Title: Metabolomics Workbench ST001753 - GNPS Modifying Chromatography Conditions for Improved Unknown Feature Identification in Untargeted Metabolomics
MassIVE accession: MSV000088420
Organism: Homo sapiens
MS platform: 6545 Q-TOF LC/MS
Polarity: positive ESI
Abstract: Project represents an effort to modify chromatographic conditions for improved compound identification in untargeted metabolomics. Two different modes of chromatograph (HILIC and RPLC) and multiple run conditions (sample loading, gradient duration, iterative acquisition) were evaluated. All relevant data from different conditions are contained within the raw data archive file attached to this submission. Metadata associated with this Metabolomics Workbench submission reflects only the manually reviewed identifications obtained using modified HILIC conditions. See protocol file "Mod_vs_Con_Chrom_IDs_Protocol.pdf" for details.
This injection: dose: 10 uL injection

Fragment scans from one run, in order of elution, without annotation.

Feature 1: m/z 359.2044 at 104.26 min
45.0324: 73,
45.0448: 85,
55.0175: 51,
177.0590: 43,
177.0870: 1000,
179.0672: 82,
207.0983: 228

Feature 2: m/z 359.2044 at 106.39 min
42.0349: 107,
45.0450: 62,
73.0762: 64,
111.0450: 50,
123.0421: 21,
132.0640: 40,
139.0707: 24,
154.0931: 42,
177.0870: 1000,
178.0847: 65,
207.0972: 248,
247.1521: 23,
253.1376: 42,
327.1414: 24

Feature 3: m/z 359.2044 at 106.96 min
45.0340: 50,
45.0438: 135,
89.0571: 58,
177.0385: 23,
177.0882: 1000,
191.1010: 42,
193.1209: 29,
207.0991: 279,
208.1055: 48,
219.1769: 55,
242.1327: 29

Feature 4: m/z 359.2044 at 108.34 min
45.0332: 226,
89.0600: 23,
89.0755: 35,
93.0684: 29,
116.0726: 117,
123.0405: 144,
148.0607: 92,
177.0881: 1000,
178.0868: 24,
207.0977: 452,
208.0922: 136,
239.2145: 53,
253.1346: 33,
311.1158: 63,
342.2391: 50,
359.2014: 22

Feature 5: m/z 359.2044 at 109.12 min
40.9612: 62,
45.0455: 247,
59.0614: 93,
99.0415: 29,
123.0402: 72,
124.0434: 35,
137.0934: 82,
166.1087: 96,
177.0877: 1000,
178.0936: 22,
195.0726: 44,
207.0987: 216,
256.1884: 95,
269.1697: 28,
271.1553: 50,
277.2048: 60

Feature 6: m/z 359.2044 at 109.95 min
45.0335: 121,
45.0451: 448,
55.0533: 29,
59.0616: 140,
116.0707: 48,
149.1304: 54,
177.0869: 1000,
177.2301: 22,
178.0840: 123,
193.1169: 57,
197.0782: 72,
205.9192: 45,
207.0959: 191,
209.1522: 61,
271.1797: 34,
282.0421: 57

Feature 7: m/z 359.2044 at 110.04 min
43.0546: 79,
45.0330: 24,
45.0446: 63,
59.0596: 43,
71.0859: 28,
97.1003: 38,
105.0344: 26,
105.0693: 26,
109.0614: 29,
116.0728: 53,
137.0562: 44,
177.0873: 1000,
207.0990: 173,
240.2760: 47,
253.1340: 21,
341.3453: 27,
359.2007: 24

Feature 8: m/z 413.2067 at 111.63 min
45.0437: 1000,
45.0639: 26,
57.0324: 158,
59.0588: 213,
60.0447: 417,
87.0413: 109,
107.0842: 192,
133.0605: 77,
139.1444: 44,
229.1927: 93,
238.1835: 106,
338.4011: 86,
383.2060: 59

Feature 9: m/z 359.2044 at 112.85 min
45.0444: 236,
57.0713: 55,
59.0603: 253,
60.0573: 122,
67.0533: 43,
85.0626: 33,
88.0742: 76,
161.1305: 152,
177.0876: 774,
178.0919: 125,
195.0669: 30,
195.1239: 23,
207.0981: 1000,
208.0966: 64,
243.1278: 44,
253.1392: 59,
316.2662: 76,
327.2743: 26,
359.2022: 31

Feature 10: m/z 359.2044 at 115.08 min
45.0454: 453,
59.0608: 490,
89.0592: 30,
159.0804: 69,
163.0742: 77,
166.1260: 106,
177.0565: 36,
177.0885: 1000,
177.8810: 22,
197.0751: 40,
207.1005: 592,
283.1434: 36,
292.2473: 45

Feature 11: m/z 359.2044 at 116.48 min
45.0447: 78,
116.0692: 29,
163.0723: 38,
177.0878: 1000,
178.0888: 44,
191.0413: 28,
193.1201: 67,
207.0984: 407,
244.1257: 28,
253.1316: 71,
280.1874: 24

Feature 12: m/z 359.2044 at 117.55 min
45.0451: 76,
56.0438: 43,
59.0590: 87,
60.0544: 99,
99.0434: 113,
109.0999: 31,
123.0614: 24,
177.0887: 1000,
183.0297: 39,
189.7755: 24,
207.0981: 428,
300.9201: 81

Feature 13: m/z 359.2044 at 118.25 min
45.0217: 24,
45.0445: 188,
59.0603: 265,
123.0406: 61,
131.0853: 34,
138.1006: 119,
149.0933: 97,
177.0876: 1000,
191.1010: 48,
207.1015: 176,
240.1013: 65

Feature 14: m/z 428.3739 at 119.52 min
45.0443: 282,
57.0344: 191,
59.0605: 1000,
59.0903: 26,
111.1155: 160,
121.0490: 79,
125.1300: 45,
185.1480: 204,
185.1656: 88,
206.1125: 138,
254.2092: 200,
260.0489: 35,
262.1785: 75,
279.0655: 153,
322.2420: 59,
341.3243: 36
